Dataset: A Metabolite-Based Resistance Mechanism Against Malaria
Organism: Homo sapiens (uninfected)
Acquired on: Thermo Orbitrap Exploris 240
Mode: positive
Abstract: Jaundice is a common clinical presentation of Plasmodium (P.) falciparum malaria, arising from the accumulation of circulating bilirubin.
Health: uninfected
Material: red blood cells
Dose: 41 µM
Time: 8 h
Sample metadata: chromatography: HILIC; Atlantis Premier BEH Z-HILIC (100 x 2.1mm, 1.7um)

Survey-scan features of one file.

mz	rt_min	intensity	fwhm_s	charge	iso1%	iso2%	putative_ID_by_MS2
287.244	11.33	1.3e6	8	1	15	-
74.096	11.44	9.7e6	5	-	-	-
74.096	11.47	1.0e7	13	-	-	-
457.168	11.53	1.1e6	9	1	19	8
185.128	11.62	9.0e5	6	-	-	-
369.249	11.71	6.3e6	12	1	20	2	C18H33N4O4+
206.152	11.71	5.9e6	22	2	23	-
185.128	11.71	1.4e6	9	2	20	-
74.096	11.73	1.1e7	22	-	-	-
357.249	11.82	3.5e7	13	1	19	2
179.128	11.82	8.2e6	13	2	18	-
134.044	11.82	5.7e5	4	-	-	-	C4H7NO4 [M+H]+
371.035	11.84	8.0e5	18	1	12	-
349.054	11.85	8.7e6	14	1	10	2	Inosine-5'-monophosphate, C10H13N4O8P [M+H]+
214.647	11.85	1.0e6	11	2	24	-
697.100	11.85	5.6e5	10	1	24	8	C20H27N8O16P2+
137.045	11.85	5.5e5	15	1	7	5	C5H5N4O+
134.045	11.88	9.3e5	6	1	4	-	Aspartic acid, C4H7NO4 [M+H]+
111.091	11.88	8.4e5	21	-	-	-	C6H11N2+
74.096	11.98	9.3e6	4	-	-	-
74.096	12.01	9.5e6	6	-	-	-
74.096	12.07	9.2e6	6	-	-	-
156.076	12.10	4.6e6	7	1	7	-
162.097	12.10	2.8e6	7	-	-	-
146.165	12.12	1.6e6	9	-	-	-	spermidine, C7H19N3 [M+H]+
74.096	12.13	9.2e6	7	-	-	-
242.641	12.15	8.1e5	4	-	-	-
189.159	12.19	1.9e7	9	1	0	-	Nepsilon,nepsilon,nepsilon-trimethyllysine, C9H20N2O2 [M+H]+
74.096	12.19	9.2e6	7	-	-	-
190.163	12.19	1.8e6	9	1	5	-
74.096	12.27	9.0e6	4	-	-	-
664.115	12.29	4.4e6	7	1	24	5
123.055	12.30	8.2e5	19	1	6	-
146.165	12.32	1.8e6	30	-	-	-	spermidine, C7H19N3 [M+H]+
242.641	12.41	7.8e6	9	2	25	-
484.276	12.41	2.1e6	9	1	23	4
278.080	12.41	1.4e6	7	1	9	4	C9H16N3O5S+
246.181	12.44	5.0e6	6	1	11	-	C11H24N3O3+
74.096	12.46	8.7e6	4	-	-	-
74.096	12.47	8.8e6	4	-	-	-
74.096	12.50	9.0e6	6	-	-	-
74.096	12.56	8.7e6	4	-	-	-
74.096	12.66	9.3e6	13	-	-	-
111.091	12.77	7.2e5	44	-	-	-	C6H11N2+
74.096	12.80	8.5e6	4	-	-	-
74.096	12.83	8.6e6	9	-	-	-
146.165	12.90	1.8e6	11	1	8	-	spermidine, C7H19N3 [M+H]+
74.096	12.92	8.2e6	7	-	-	-
473.119	13.00	1.3e6	7	1	15	3	C14H27N4O10P2+
74.096	13.03	8.3e6	6	-	-	-
181.139	13.03	2.5e6	4	-	-	-
176.116	13.06	8.2e5	6	1	6	-
175.119	13.09	5.9e7	6	1	0	-
181.139	13.09	8.2e6	6	-	-	-
176.122	13.09	4.1e6	6	1	2	1
111.091	13.09	7.0e5	55	-	-	-	C6H11N2+
349.230	13.09	5.9e5	6	1	12	-	C12H29N8O4+
74.096	13.17	8.5e6	13	-	-	-
147.113	13.33	1.5e6	4	-	-	-
74.096	13.36	7.9e6	5	1	0	-
84.081	13.38	6.2e5	9	1	6	-
147.112	13.40	3.4e6	6	1	6	-
153.133	13.40	1.6e6	7	-	-	-
74.096	13.47	8.4e6	7	-	-	-
74.096	13.60	7.9e6	4	-	-	-
74.096	13.63	7.4e6	5	-	-	-
133.097	13.66	1.8e6	4	-	-	-
116.070	13.67	8.5e5	4	-	-	-	C5H9NO2 [M+H]+
146.165	13.72	1.9e7	4	1	0	-	spermidine, C7H19N3 [M+H]+
133.097	13.72	1.2e7	4	1	0	1
116.070	13.72	3.1e6	3	1	5	-	C5H9NO2 [M+H]+
115.086	13.75	1.5e6	7	1	5	-	C5H11N2O+
147.168	13.75	1.5e6	6	1	3	-
134.100	13.75	7.5e5	7	1	9	-
70.065	13.75	5.8e5	7	1	4	-
146.165	13.77	1.9e7	5	1	0	-	spermidine, C7H19N3 [M+H]+
133.097	13.77	1.3e7	3	1	0	1
74.096	13.80	7.9e6	7	-	-	-
133.097	13.80	6.3e6	3	-	-	-
74.096	14.24	7.9e6	15	-	-	-
74.096	14.52	7.9e6	8	-	-	-
74.096	14.74	7.8e6	12	-	-	-
427.094	14.77	6.5e5	7	1	11	9
431.101	14.77	5.4e5	7	1	10	8
74.096	14.88	7.6e6	4	-	-	-
74.096	14.91	7.5e6	5	-	-	-
185.983	15.00	6.7e5	233	-	-	-
74.096	15.04	7.7e6	8	-	-	-
74.096	15.07	7.7e6	17	-	-	-
74.096	15.19	7.5e6	6	-	-	-
584.088	15.27	8.7e5	8	1	17	5
74.096	15.39	7.6e6	4	-	-	-
185.983	15.59	8.9e5	147	-	-	-
74.096	15.64	8.4e6	8	-	-	-
298.187	15.70	6.1e5	9	1	14	-
68.129	15.75	7.3e5	4	-	-	-
146.165	15.75	5.4e5	21	-	-	-	spermidine, C7H19N3 [M+H]+
797.158	15.76	6.0e5	25	-	-	-
857.568	15.78	7.8e5	12	-	-	-
635.140	15.78	7.8e5	15	1	24	10
779.517	15.78	6.6e5	13	-	-	-
779.699	15.78	6.0e5	12	-	-	-
890.705	15.78	5.9e5	59	-	-	-
779.426	15.78	5.9e5	10	-	-	-
613.158	15.79	3.1e7	8	1	23	7
68.129	15.79	1.4e6	6	-	-	-
779.608	15.79	8.7e5	10	-	-	-
857.468	15.79	8.6e5	21	-	-	-
841.333	15.79	8.1e5	62	-	-	-
841.500	15.79	6.5e5	53	1	18	-
307.083	15.79	5.9e5	6	-	-	-
252.163	15.81	3.3e6	7	2	22	-
503.318	15.81	9.1e5	7	1	28	-
857.267	15.81	6.8e5	11	2	60	-
857.368	15.83	9.2e5	14	-	-	-
890.764	15.83	7.7e5	22	1	17	15
890.646	15.83	6.0e5	23	-	-	-
857.167	15.84	6.8e5	8	2	92	-
841.222	15.86	6.9e5	58	-	-	-
890.882	15.90	5.5e5	64	1	31	-
797.105	16.04	6.5e5	6	-	-	-
356.075	16.07	1.3e6	7	1	9	5
841.166	16.21	5.6e5	61	1	14	-
74.096	16.34	7.0e6	5	-	-	-
74.096	16.40	7.5e6	21	-	-	-
797.053	16.49	6.1e5	43	-	-	-
841.389	16.51	7.8e5	58	-	-	-
890.823	16.51	6.2e5	40	-	-	-
841.278	16.52	8.8e5	54	-	-	-
841.444	16.55	6.3e5	60	-	-	-
169.045	16.71	1.6e6	9	1	6	16
151.035	16.72	1.3e7	8	1	5	15
74.096	16.72	7.0e6	6	-	-	-
265.015	16.72	2.2e6	7	1	23	27
152.036	16.72	1.7e6	8	1	8	7
110.008	16.72	1.3e6	8	1	13	13
155.030	16.72	6.5e5	8	1	12	17
128.019	16.72	5.7e5	9	1	15	13
74.096	16.75	6.7e6	6	-	-	-
74.096	16.81	6.8e6	6	-	-	-
74.096	16.97	7.1e6	12	-	-	-
890.705	17.05	5.6e5	25	1	11	-
74.096	17.06	7.0e6	18	-	-	-
797.159	17.14	5.9e5	29	-	-	-
797.053	17.14	5.7e5	28	-	-	-
841.445	17.19	5.9e5	36	-	-	-
841.166	17.26	5.8e5	24	1	13	-
74.096	17.33	8.9e6	9	-	-	-
841.389	17.33	6.8e5	36	-	-	-
111.091	17.40	7.8e5	213	-	-	-	C6H11N2+
74.096	17.42	1.1e7	6	-	-	-
74.096	17.50	1.2e7	4	1	0	-
74.096	17.51	1.3e7	4	1	0	-
111.091	17.51	8.8e5	20	1	7	-	C6H11N2+
74.096	17.53	1.3e7	6	1	0	-
75.100	17.57	6.0e5	45	-	-	-
74.096	17.61	1.0e7	5	1	0	-
74.096	17.65	1.2e7	5	-	-	-
74.096	17.70	1.2e7	9	-	-	-
74.096	17.82	7.2e6	8	1	0	-
74.096	17.96	7.3e6	8	-	-	-
74.096	18.13	6.2e6	6	-	-	-
74.096	18.18	6.7e6	4	-	-	-
74.096	18.21	7.1e6	4	-	-	-
74.096	18.24	7.0e6	5	-	-	-
74.096	18.33	8.8e6	6	-	-	-
74.096	18.38	8.8e6	9	-	-	-
74.096	18.51	8.7e6	8	-	-	-
74.096	18.73	8.4e6	13	1	0	-
74.096	18.99	6.3e6	11	-	-	-
74.096	19.11	5.7e6	6	-	-	-
74.096	19.16	4.9e6	6	-	-	-
74.096	19.30	5.2e6	12	-	-	-
74.096	19.51	6.2e6	10	-	-	-
74.096	19.54	6.1e6	5	-	-	-
74.096	19.60	6.0e6	11	-	-	-
74.096	19.62	5.5e6	6	-	-	-
74.096	19.89	4.8e6	6	-	-	-
